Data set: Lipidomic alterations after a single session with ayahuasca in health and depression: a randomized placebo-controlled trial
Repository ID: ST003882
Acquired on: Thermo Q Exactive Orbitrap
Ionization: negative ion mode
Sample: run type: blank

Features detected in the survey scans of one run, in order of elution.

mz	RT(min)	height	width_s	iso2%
357.192	2.07	7.3e4	121	-
315.181	2.07	6.3e4	19	-
141.028	2.07	6.1e4	5	-
136.936	2.08	8.9e4	20	-
801.476	2.09	2.6e5	5	-
146.960	2.09	1.4e5	13	-
125.900	2.14	7.2e4	13	-
167.071	2.14	6.6e4	48	-
436.858	2.17	9.6e4	102	-
172.951	2.18	8.2e4	16	-
186.114	2.18	7.8e4	10	-
257.103	2.19	6.4e4	33	-
467.313	2.22	1.4e5	8	-
146.960	2.22	1.3e5	22	-
394.903	2.22	6.6e4	34	-
141.026	2.22	6.5e4	7	-
146.974	2.23	6.0e4	21	-
141.062	2.26	1.4e5	15	-
412.824	2.26	6.7e4	56	-
333.156	2.28	6.9e4	13	-
245.103	2.28	6.6e4	84	-
283.155	2.28	6.2e4	4	-
415.234	2.29	7.3e4	81	-
147.013	2.29	6.6e4	76	-
550.769	2.30	6.6e4	9	-
408.879	2.30	6.2e4	27	-
331.176	2.32	7.3e4	25	-
141.008	2.32	6.9e4	30	-
167.071	2.33	7.3e4	51	-
153.092	2.33	6.6e4	32	-
172.966	2.34	9.2e4	33	-
267.233	2.35	6.0e4	10	-
389.182	2.37	6.1e4	41	-
357.975	2.37	6.1e4	96	-
213.077	2.38	6.4e4	22	-
294.943	2.40	8.5e4	79	-
410.162	2.40	7.0e4	8	-
223.029	2.40	6.1e4	9	-
172.950	2.42	9.7e4	40	-
251.148	2.43	7.6e4	41	-
139.077	2.43	6.0e4	32	-
182.989	2.44	6.3e4	30	-
350.850	2.45	7.7e4	73	-
169.123	2.45	6.3e4	56	-
243.196	2.49	6.4e4	10	-
146.960	2.50	1.2e5	22	-
301.077	2.50	6.3e4	7	-
274.879	2.51	9.1e4	66	-
141.011	2.54	2.5e5	15	-
343.176	2.54	6.6e4	44	-
146.960	2.55	1.1e5	18	-
165.019	2.55	8.0e4	87	-
392.851	2.55	6.4e4	60	-
214.969	2.56	7.5e4	61	-
149.009	2.56	7.3e4	75	-
431.228	2.56	6.4e4	107	-
229.144	2.60	7.4e4	125	-
172.966	2.63	9.6e4	27	-
131.035	2.65	6.7e4	36	-
285.207	2.65	6.3e4	79	-
374.949	2.65	6.1e4	27	-
331.176	2.65	6.0e4	33	-
147.970	2.68	7.5e4	36	-
375.166	2.69	7.2e4	75	-
493.338	2.70	6.6e4	34	-
140.972	2.72	1.4e5	41	-
141.026	2.72	7.4e4	58	-
141.011	2.74	2.7e5	12	-
146.960	2.74	1.2e5	16	-
654.808	2.74	1.1e5	50	-
117.019	2.74	6.9e4	77	-
628.746	2.74	6.5e4	49	-
205.160	2.75	2.8e5	7	-
141.063	2.76	1.1e5	7	-
431.301	2.76	8.1e4	12	-
448.846	2.79	1.1e5	42	-
537.346	2.79	1.0e5	7	-
300.912	2.80	8.9e4	82	-
254.949	2.80	6.6e4	50	-
573.805	2.80	6.5e4	30	-
285.135	2.80	6.5e4	8	-
136.017	2.80	6.1e4	30	-
213.113	2.81	7.4e4	60	-
229.045	2.82	6.1e4	7	-
139.023	2.84	6.1e4	67	-
146.960	2.85	1.3e5	20	-
494.828	2.85	1.2e5	78	-
333.155	2.86	6.0e4	16	-
509.812	2.87	6.0e4	36	-
172.951	2.89	7.2e4	16	-
212.928	2.89	6.3e4	19	-
128.005	2.89	6.0e4	30	-
141.011	2.90	2.9e5	24	-
140.973	2.90	9.4e4	5	-
470.828	2.90	8.8e4	36	-
123.056	2.90	8.0e4	13	-
550.769	2.90	6.6e4	38	-
444.864	2.91	8.4e4	41	-
253.144	2.91	6.6e4	30	-
111.020	2.92	6.8e4	87	-
186.158	2.92	6.3e4	17	-
572.805	2.94	1.4e5	78	-
141.063	2.94	1.1e5	7	-
401.218	2.95	6.9e4	24	-
372.865	2.96	1.9e5	65	-
172.106	2.96	6.9e4	60	-
259.155	2.96	6.8e4	91	-
390.294	2.96	6.0e4	14	-
430.836	2.97	2.2e5	74	-
172.966	2.97	8.3e4	21	-
197.118	2.97	6.8e4	51	-
519.280	2.97	6.3e4	23	-
376.944	2.98	6.4e4	101	-
191.108	2.98	6.3e4	6	-
396.146	2.98	6.0e4	16	-
352.857	3.00	7.2e4	49	-
113.024	3.00	6.3e4	13	-
146.960	3.01	1.4e5	17	-
393.904	3.02	1.8e5	147	-
333.155	3.05	6.1e4	12	-
227.092	3.05	6.1e4	28	-
358.946	3.06	6.8e4	8	-
351.221	3.06	6.3e4	10	-
259.119	3.07	7.8e4	140	-
335.896	3.07	6.3e4	13	-
431.835	3.07	6.2e4	62	-
339.290	3.08	8.0e4	42	-
452.873	3.11	8.0e4	107	-
146.919	3.11	7.0e4	7	-
197.118	3.11	6.7e4	4	-
348.275	3.12	8.7e4	25	-
142.910	3.13	7.5e4	61	-
227.093	3.13	7.0e4	5	-
153.092	3.13	6.1e4	30	-
347.171	3.15	2.5e5	6	-
337.143	3.15	2.0e5	6	-
217.090	3.15	9.0e4	7	-
357.975	3.15	7.3e4	4	-
279.918	3.15	6.1e4	11	-
394.903	3.16	8.5e4	10	-
146.918	3.16	7.4e4	89	-
146.960	3.17	1.3e5	27	-
235.921	3.17	7.7e4	106	-
217.017	3.18	9.8e4	7	-
301.077	3.18	6.4e4	7	-
285.207	3.19	7.1e4	4	-
226.145	3.19	6.4e4	23	-
508.813	3.21	1.4e5	58	-
249.150	3.21	6.1e4	31	-
452.294	3.22	6.3e4	83	-
406.936	3.23	7.7e4	89	-
358.951	3.23	7.1e4	5	-
410.162	3.23	6.3e4	5	-
123.056	3.23	6.2e4	4	-
141.011	3.24	2.4e5	16	-
343.176	3.24	6.2e4	41	-
194.928	3.26	1.1e5	38	-
286.951	3.26	7.5e4	22	-
426.853	3.26	6.3e4	22	-
231.087	3.26	6.0e4	6	-
259.155	3.27	7.9e4	10	-
403.197	3.28	7.4e4	5	-
217.087	3.29	1.7e5	10	-
276.931	3.29	1.1e5	15	-
227.092	3.29	7.1e4	7	-
547.863	3.31	9.9e4	61	-
431.835	3.31	7.5e4	5	-
257.239	3.31	6.5e4	6	-
217.012	3.32	3.7e5	45	-
382.012	3.32	1.5e5	54	-
174.992	3.33	2.9e5	47	-
442.867	3.33	1.8e5	85	-
237.950	3.34	1.2e5	21	-
168.030	3.34	8.5e4	46	-
368.903	3.34	7.5e4	33	-
289.129	3.34	6.8e4	13	-
141.011	3.35	2.5e5	19	-
217.090	3.35	1.6e5	14	-
428.915	3.35	1.3e5	33	-
216.985	3.35	8.7e4	15	-
220.011	3.35	8.5e4	7	-
231.087	3.35	8.0e4	34	-
153.092	3.35	6.4e4	4	-
217.017	3.37	1.8e5	23	-
116.080	3.37	6.9e4	67	-
510.918	3.37	6.8e4	6	-
614.984	3.38	1.8e5	13	-
302.999	3.38	1.4e5	50	-
290.906	3.38	1.1e5	29	-
272.923	3.38	7.4e4	25	-
287.911	3.39	3.4e5	176	-
390.914	3.39	2.4e5	44	-
490.873	3.39	1.3e5	28	-
221.999	3.39	1.2e5	34	-
392.893	3.39	9.2e4	47	-
274.962	3.39	8.3e4	55	-
452.294	3.39	7.3e4	9	-
122.025	3.39	6.6e4	7	-
285.026	3.40	3.2e5	25	-
318.995	3.40	3.0e5	31	-
